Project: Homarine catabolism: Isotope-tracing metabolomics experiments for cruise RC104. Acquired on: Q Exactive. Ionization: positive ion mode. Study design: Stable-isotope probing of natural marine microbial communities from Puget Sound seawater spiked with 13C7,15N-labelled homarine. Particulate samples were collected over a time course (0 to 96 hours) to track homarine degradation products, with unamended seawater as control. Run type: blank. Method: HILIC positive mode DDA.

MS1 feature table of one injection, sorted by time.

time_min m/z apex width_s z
14.73 161.9703 5.5e4 33 1
14.73 252.9642 4.2e4 22 -
14.73 367.9705 3.8e4 21 -
14.75 494.8683 7.8e4 37 -
14.75 222.0083 7.4e4 30 -
14.75 261.9968 4.3e4 35 -
14.75 396.9135 3.9e4 43 -
14.77 122.5472 1.2e5 251 -
14.77 420.9008 8.8e4 43 -
14.77 293.9907 5.6e4 25 -
14.77 261.0042 4.8e4 35 -
14.79 204.9948 2.3e5 22 -
14.79 96.0812 1.1e5 277 -
14.82 82.5376 1.1e5 203 -
14.84 60.0581 3.8e4 40 -
14.86 95.0495 5.0e4 7 -
14.89 284.0033 6.0e4 67 1
14.97 122.5472 8.9e4 301 -
14.97 215.0806 7.2e4 5 -
14.97 95.0495 5.5e4 7 -
15.02 194.0845 5.6e4 687 1
15.11 95.0495 5.1e4 7 -
15.15 224.9789 7.7e4 34 -
15.18 348.9670 6.5e4 73 1
15.43 84.0643 8.7e4 291 -
15.43 165.0639 5.1e4 40 -
15.67 95.0495 5.9e4 35 -
15.74 83.0159 5.1e4 6 -
15.74 73.5324 4.9e4 172 -
15.78 95.0495 5.4e4 5 -
15.83 165.0639 5.6e4 6 -
15.90 195.9742 4.3e4 45 -
15.95 158.0148 4.5e4 54 -
16.02 165.0639 5.1e4 21 -
16.04 95.0495 6.8e4 20 -
16.11 122.0064 1.6e5 88 -
16.20 198.0091 4.0e4 70 -
16.27 95.0495 5.7e4 10 1
16.35 95.0495 6.9e4 7 -
16.44 111.0394 6.6e4 267 -
